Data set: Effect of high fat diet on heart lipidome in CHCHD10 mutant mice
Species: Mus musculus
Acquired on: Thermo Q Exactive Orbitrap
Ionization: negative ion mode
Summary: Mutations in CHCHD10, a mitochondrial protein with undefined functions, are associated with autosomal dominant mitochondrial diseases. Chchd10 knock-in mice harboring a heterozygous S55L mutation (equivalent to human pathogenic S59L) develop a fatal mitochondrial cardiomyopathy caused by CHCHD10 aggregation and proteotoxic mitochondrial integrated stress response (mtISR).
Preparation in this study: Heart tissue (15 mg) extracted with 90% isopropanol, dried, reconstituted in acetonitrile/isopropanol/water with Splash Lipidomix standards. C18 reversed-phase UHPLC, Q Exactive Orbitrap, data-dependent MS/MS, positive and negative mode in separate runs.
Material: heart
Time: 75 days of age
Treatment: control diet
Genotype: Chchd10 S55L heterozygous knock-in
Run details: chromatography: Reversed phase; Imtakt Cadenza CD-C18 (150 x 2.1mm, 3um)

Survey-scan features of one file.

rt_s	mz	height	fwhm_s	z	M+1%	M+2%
1050	1594.1360	1.6e5	9	-	-	-
1050	1576.1238	1.5e5	13	-	-	-
1050	888.2632	1.2e5	8	-	-	-
1050	571.4690	6.2e4	10	-	-	-
1050	214.3301	5.1e4	8	-	-	-
1051	1265.9821	4.9e5	603	-	-	-
1051	878.5535	3.6e5	9	1	45	-
1051	922.5768	3.1e5	22	1	51	-
1051	760.5499	2.2e5	8	-	-	-
1051	971.5276	1.8e5	7	1	95	-
1051	554.4785	1.7e5	10	-	-	-
1051	844.5595	1.4e5	8	-	-	-
1052	1275.7956	2.7e5	16	1	86	45
1052	800.5424	2.3e5	13	-	-	-
1052	839.5929	2.2e5	9	-	-	-
1052	848.5810	1.6e5	10	-	-	-
1052	856.5101	1.3e5	8	-	-	-
1052	857.5655	8.7e4	8	-	-	-
1052	798.5451	7.2e4	6	-	-	-
1054	776.5531	3.9e5	8	-	-	-
1054	794.5687	1.5e5	15	-	-	-
1055	801.5665	5.6e5	9	-	-	-
1055	1480.0361	3.7e5	8	-	-	-
1055	1507.0732	2.2e5	11	1	67	-
1055	904.5680	1.9e5	6	-	-	-
1055	1454.0216	1.5e5	5	-	-	-
1055	844.4650	1.4e5	6	-	-	-
1055	633.8857	5.2e4	9	-	-	-
1056	1498.0870	5.7e5	8	1	94	44
1056	799.4860	2.0e5	5	-	-	-
1056	1511.0865	1.6e5	5	-	-	-
1056	1266.9850	1.4e5	7	-	-	-
1056	249.9776	1.3e5	6	-	-	-
1056	1452.0029	1.2e5	6	-	-	-
1056	1566.9643	1.1e5	7	-	-	-
1057	736.5511	2.7e5	7	-	-	-
1057	1525.1074	2.3e5	10	-	-	-
1057	1472.0707	1.8e5	6	1	126	-
1057	821.5525	1.8e5	21	-	-	-
1057	798.4702	1.6e5	8	-	-	-
1057	850.4838	1.4e5	5	-	-	-
1057	690.0054	5.9e4	7	-	-	-
1058	1249.7779	4.7e5	14	1	91	40
1058	876.4710	3.2e5	13	-	-	-
1058	1481.0403	3.2e5	10	-	-	-
1058	1486.0180	2.4e5	11	-	-	-
1058	1504.0679	2.4e5	8	1	87	-
1058	882.4877	2.0e5	6	-	-	-
1058	714.0022	1.3e5	8	-	-	-
1058	804.4702	1.2e5	8	-	-	-
1059	1530.0896	5.8e5	8	1	105	49
1059	1512.0370	5.1e5	11	1	87	-
1059	787.5957	4.9e5	11	1	51	-
1059	1556.1015	3.6e5	21	-	-	-
1059	1552.0580	2.9e5	11	1	111	-
1059	933.4471	2.8e5	7	1	67	-
1059	1517.0167	2.2e5	9	-	-	-
1059	831.4870	2.0e5	16	-	-	-
1061	830.4772	2.1e5	16	-	-	-
1061	570.4659	1.5e5	11	-	-	-
1061	279.2325	7.1e4	11	-	-	-
1061	232.3643	5.9e4	6	-	-	-
1061	209.1389	5.2e4	11	-	-	-
1062	745.9697	2.2e5	9	1	38	-
1062	933.5989	2.1e5	8	-	-	-
1062	846.4373	1.5e5	8	-	-	-
1062	232.3694	7.0e4	8	-	-	-
1062	632.8851	6.2e4	14	-	-	-
1063	746.6034	4.2e5	10	1	52	-
1063	297.1525	2.0e5	10	-	-	-
1063	747.0371	1.8e5	8	-	-	-
1063	824.4862	8.8e4	11	-	-	-
1063	326.1870	6.9e4	14	-	-	-
1064	1578.0736	3.7e5	9	1	82	-
1064	859.5289	2.6e5	17	-	-	-
1065	1584.0637	5.9e5	11	-	-	-
1065	311.1686	5.3e5	36	1	13	-
1065	1586.0728	4.8e5	11	1	48	-
1065	1510.0234	3.1e5	8	1	87	-
1065	1492.0515	2.3e5	11	-	-	-
1065	804.5226	1.6e5	7	-	-	-
1065	473.2823	1.5e5	15	-	-	-
1066	1560.0638	2.0e5	8	1	111	-
1066	1554.0723	1.9e5	14	1	111	-
1066	872.5749	1.6e5	16	-	-	-
1066	771.9626	1.4e5	5	-	-	-
1066	602.8906	1.3e5	16	-	-	-
1066	1550.0603	1.2e5	6	1	132	-
1067	293.1758	4.7e5	57	-	-	-
1067	231.9314	3.9e5	46	-	-	-
1067	339.1996	3.5e5	26	-	-	-
1067	762.5666	2.8e5	13	1	63	-
1067	1542.0294	2.0e5	7	1	108	-
1067	1536.0410	1.5e5	6	-	-	-
1067	236.1049	1.3e5	23	-	-	-
1067	650.9501	1.3e5	6	-	-	-
1067	959.6143	1.2e5	6	-	-	-
1069	325.1841	4.0e5	29	-	-	-
1069	1557.1071	3.2e5	10	-	-	-
1069	1538.0619	2.3e5	16	1	94	-
1069	634.8813	1.9e5	18	-	-	-
1069	1509.1062	5.8e4	7	-	-	-
1070	850.5587	4.3e5	17	1	49	-
1070	857.5036	2.1e5	7	-	-	-
1070	856.4926	2.0e5	8	-	-	-
1070	1540.1092	2.0e5	7	1	108	-
1070	902.4854	2.0e5	8	-	-	-
1071	1544.1085	2.6e5	7	1	89	-
1071	823.5505	1.7e5	8	-	-	-
1072	884.5648	3.2e5	9	-	-	-
1072	833.5672	2.4e5	5	-	-	-
1072	815.5891	2.2e5	9	-	-	-
1072	1551.1177	1.8e5	8	-	-	-
1072	1519.0884	1.4e5	7	-	-	-
1072	221.1541	9.1e4	31	-	-	-
1072	690.0054	9.0e4	7	-	-	-
1073	1580.1046	4.2e5	13	1	125	-
1073	824.5456	2.9e5	11	1	56	-
1073	848.5817	2.8e5	8	-	-	-
1073	215.0096	2.5e5	39	-	-	-
1073	751.5275	2.1e5	5	-	-	-
1073	806.5465	2.1e5	9	1	58	-
1073	756.5521	1.8e5	10	-	-	-
1074	981.5691	1.9e5	13	1	86	-
1074	801.5540	1.5e5	8	-	-	-
1075	864.6128	5.7e5	9	1	53	-
1075	844.5623	2.0e5	10	-	-	-
1075	235.9257	4.6e4	18	-	-	-
1077	219.6505	4.8e5	10	-	-	-
1077	922.5788	3.8e5	20	1	71	-
1077	1576.1234	3.6e5	14	-	-	-
1077	879.6673	3.5e5	10	-	-	-
1077	962.5535	3.1e5	13	1	72	-
1077	1008.5492	2.7e5	11	1	78	-
1077	219.9014	2.5e5	10	-	-	-
1077	1549.0898	2.2e5	18	-	-	-
1077	879.7095	2.0e5	9	-	-	-
1077	957.5599	1.6e5	10	-	-	-
1077	734.5127	1.3e5	15	-	-	-
1078	879.4800	2.5e5	8	-	-	-
1078	877.8977	2.4e5	7	-	-	-
1078	930.5597	2.2e5	10	-	-	-
1078	795.5740	2.0e5	6	-	-	-
1078	221.8940	1.8e5	9	-	-	-
1078	1019.6697	1.3e5	7	-	-	-
1078	220.7679	8.0e4	9	-	-	-
1079	647.4657	3.1e5	10	1	39	-
1079	1530.0534	1.9e5	8	1	84	-
1079	1466.9713	1.7e5	10	-	-	-
1079	1507.0621	1.6e5	14	1	99	-
1079	219.7760	1.1e5	10	-	-	-
1080	887.4752	5.7e5	10	1	54	-
1080	798.5446	2.9e5	11	-	-	-
1080	222.1449	6.4e4	10	-	-	-
1081	1540.0712	2.5e5	10	1	93	-
1081	309.1706	6.3e4	21	-	-	-
1082	1577.1237	1.6e5	5	-	-	-
1082	1014.5653	1.3e5	13	-	-	-
1082	1460.0882	1.1e5	14	-	-	-
1083	1532.0648	2.0e5	8	1	86	-
1083	824.5801	1.4e5	10	-	-	-
1083	1567.0899	1.4e5	6	-	-	-
1083	939.5971	1.1e5	9	-	-	-
1085	777.5385	4.8e5	8	-	-	-
1085	863.6015	3.3e5	11	-	-	-
1085	842.5316	2.2e5	13	1	45	-
1085	1502.1003	1.8e5	6	-	-	-
1085	853.5350	1.5e5	9	-	-	-
1085	1222.7860	1.4e5	8	-	-	-
1085	1476.0848	1.4e5	8	-	-	-
1085	326.1872	8.6e4	6	-	-	-
1085	815.5043	7.7e4	5	-	-	-
1086	808.5122	3.2e5	13	-	-	-
1086	1209.7804	1.5e5	8	1	70	-
1086	875.5172	1.1e5	3	-	-	-
1086	920.4977	9.1e4	7	-	-	-
1086	1451.0802	7.8e4	5	1	136	-
1087	699.4971	4.9e5	12	1	43	-
1087	1266.9835	1.4e5	10	-	-	-
1087	312.1716	8.9e4	7	-	-	-
1088	1556.1068	4.5e5	6	1	87	71
1088	1514.0551	4.4e5	8	1	115	56
1088	702.5085	4.0e5	8	1	45	-
1088	1433.0709	2.6e5	5	1	83	-
1088	1488.0399	2.6e5	6	1	63	-
1088	1295.8200	1.4e5	8	-	-	-
1088	297.1528	1.2e5	7	-	-	-
1088	909.4473	1.2e5	7	-	-	-
1088	1497.0521	9.9e4	16	-	-	-
1088	858.4894	9.6e4	6	-	-	-
1088	650.9498	8.5e4	7	-	-	-
1089	1490.0566	2.9e5	7	1	112	50
1089	1464.0388	2.3e5	7	1	82	36
1089	909.5969	2.0e5	7	-	-	-
1089	807.4902	1.9e5	7	-	-	-
1089	904.5674	1.6e5	7	-	-	-
1089	1471.0306	1.5e5	6	-	-	-
1089	892.6077	1.5e5	10	-	-	-
1089	850.5974	1.3e5	6	-	-	-
1089	1263.7938	9.2e4	7	-	-	-
